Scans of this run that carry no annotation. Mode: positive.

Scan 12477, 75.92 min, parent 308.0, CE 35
above 40% of base peak: m/z 250.0, 288.0, 296.0, 258.8

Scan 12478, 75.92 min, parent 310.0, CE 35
above 40% of base peak: m/z 268.8, 292.0, 292.9
10-40%: m/z 252.0

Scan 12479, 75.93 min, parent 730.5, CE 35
above 40% of base peak: m/z 713.0, 670.8, 693.8

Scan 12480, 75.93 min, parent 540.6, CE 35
above 40% of base peak: m/z 534.6
below 10%: m/z 522.7, 540.9

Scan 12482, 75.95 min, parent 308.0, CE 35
above 40% of base peak: m/z 289.7, 299.2, 290.9
10-40%: m/z 181.9, 243.8, 265.8, 266.9

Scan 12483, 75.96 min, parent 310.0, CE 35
above 40% of base peak: m/z 255.8, 281.7, 282.7
10-40%: m/z 292.3, 289.0

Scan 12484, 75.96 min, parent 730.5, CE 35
above 40% of base peak: m/z 712.6, 503.0, 698.8, 688.4

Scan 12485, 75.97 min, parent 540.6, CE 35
above 40% of base peak: m/z 534.7
below 10%: m/z 522.6, 540.9

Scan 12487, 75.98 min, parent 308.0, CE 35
above 40% of base peak: m/z 306.2, 261.9, 290.8
10-40%: m/z 279.9, 281.7

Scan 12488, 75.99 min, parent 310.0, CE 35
above 40% of base peak: m/z 268.3, 291.8
10-40%: m/z 300.4, 281.7
below 10%: m/z 274.1

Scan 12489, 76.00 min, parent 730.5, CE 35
above 40% of base peak: m/z 710.9, 683.7, 501.8

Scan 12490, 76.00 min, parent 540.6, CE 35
above 40% of base peak: m/z 534.6
below 10%: m/z 522.8, 535.9, 540.9

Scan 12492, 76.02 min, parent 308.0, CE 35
above 40% of base peak: m/z 290.8, 287.3
10-40%: m/z 285.0, 271.7

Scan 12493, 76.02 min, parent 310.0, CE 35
above 40% of base peak: m/z 289.2, 292.9

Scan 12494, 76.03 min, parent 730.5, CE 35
above 40% of base peak: m/z 692.0, 468.1, 649.8, 685.0, 546.8, 710.2, 712.2

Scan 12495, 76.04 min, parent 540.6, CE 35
above 40% of base peak: m/z 534.6
below 10%: m/z 535.6, 522.7, 540.8

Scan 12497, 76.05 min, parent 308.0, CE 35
above 40% of base peak: m/z 287.3, 282.0
10-40%: m/z 290.8, 271.8

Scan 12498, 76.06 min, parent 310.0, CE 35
above 40% of base peak: m/z 180.8, 283.0, 288.9, 291.9, 274.9
10-40%: m/z 268.2

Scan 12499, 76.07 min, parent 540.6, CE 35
above 40% of base peak: m/z 534.6
below 10%: m/z 522.7, 540.8

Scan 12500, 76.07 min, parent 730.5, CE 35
above 40% of base peak: m/z 712.1, 502.9, 694.7, 555.4
10-40%: m/z 692.9

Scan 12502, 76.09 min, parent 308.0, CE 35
above 40% of base peak: m/z 272.3

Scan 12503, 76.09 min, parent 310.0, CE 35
above 40% of base peak: m/z 291.7, 251.9
10-40%: m/z 267.1

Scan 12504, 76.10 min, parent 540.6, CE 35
above 40% of base peak: m/z 534.6
below 10%: m/z 535.5, 522.7, 540.9, 536.5

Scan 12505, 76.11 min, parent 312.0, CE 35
above 40% of base peak: m/z 293.9, 269.7, 270.8, 298.8
10-40%: m/z 193.1, 284.1

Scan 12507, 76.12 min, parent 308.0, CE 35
above 40% of base peak: m/z 272.8, 244.8, 290.9
10-40%: m/z 238.8

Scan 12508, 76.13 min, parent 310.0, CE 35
above 40% of base peak: m/z 289.2, 251.9
10-40%: m/z 300.8, 294.0

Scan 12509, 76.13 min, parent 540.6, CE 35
above 40% of base peak: m/z 534.7
below 10%: m/z 522.6, 540.9

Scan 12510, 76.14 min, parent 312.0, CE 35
above 40% of base peak: m/z 177.8, 253.9
10-40%: m/z 223.2

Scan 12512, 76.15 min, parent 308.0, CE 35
above 40% of base peak: m/z 289.7, 290.8, 249.9
10-40%: m/z 266.3

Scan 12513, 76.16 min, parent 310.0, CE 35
above 40% of base peak: m/z 291.9
10-40%: m/z 298.0, 273.7, 267.2, 250.8, 191.0

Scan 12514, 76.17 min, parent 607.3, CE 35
above 40% of base peak: m/z 606.8

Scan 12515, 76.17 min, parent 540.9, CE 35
above 40% of base peak: m/z 534.7
below 10%: m/z 540.9, 539.3, 522.8, 536.0, 523.8

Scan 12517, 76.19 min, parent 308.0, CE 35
above 40% of base peak: m/z 292.1, 279.3, 290.3, 288.8
10-40%: m/z 290.9, 280.0, 280.7

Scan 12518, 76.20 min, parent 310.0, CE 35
above 40% of base peak: m/z 207.8, 268.0
10-40%: m/z 307.2, 221.1

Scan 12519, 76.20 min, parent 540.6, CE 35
above 40% of base peak: m/z 534.6
below 10%: m/z 522.7, 540.9

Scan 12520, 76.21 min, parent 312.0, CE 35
above 40% of base peak: m/z 294.7, 282.0, 292.9, 237.8
10-40%: m/z 294.1, 273.9, 225.0

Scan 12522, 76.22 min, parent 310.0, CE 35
above 40% of base peak: m/z 292.1, 297.8, 299.3
10-40%: m/z 282.9, 306.9

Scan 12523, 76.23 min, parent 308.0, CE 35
above 40% of base peak: m/z 287.3
10-40%: m/z 203.9, 288.7

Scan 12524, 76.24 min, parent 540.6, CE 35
above 40% of base peak: m/z 534.6
below 10%: m/z 535.5, 522.8, 536.4

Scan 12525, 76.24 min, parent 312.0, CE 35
above 40% of base peak: m/z 265.7, 264.9, 283.3
10-40%: m/z 212.8, 309.9, 252.3

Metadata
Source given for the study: Solanum lycopersicum
Acquired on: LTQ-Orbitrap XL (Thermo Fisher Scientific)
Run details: ecotype: Micro-Tom; cultivar: Micro-Tom; dev stage: stage 4 fruit; tissue: fruit; organism: Solanum lycopersicum
Project: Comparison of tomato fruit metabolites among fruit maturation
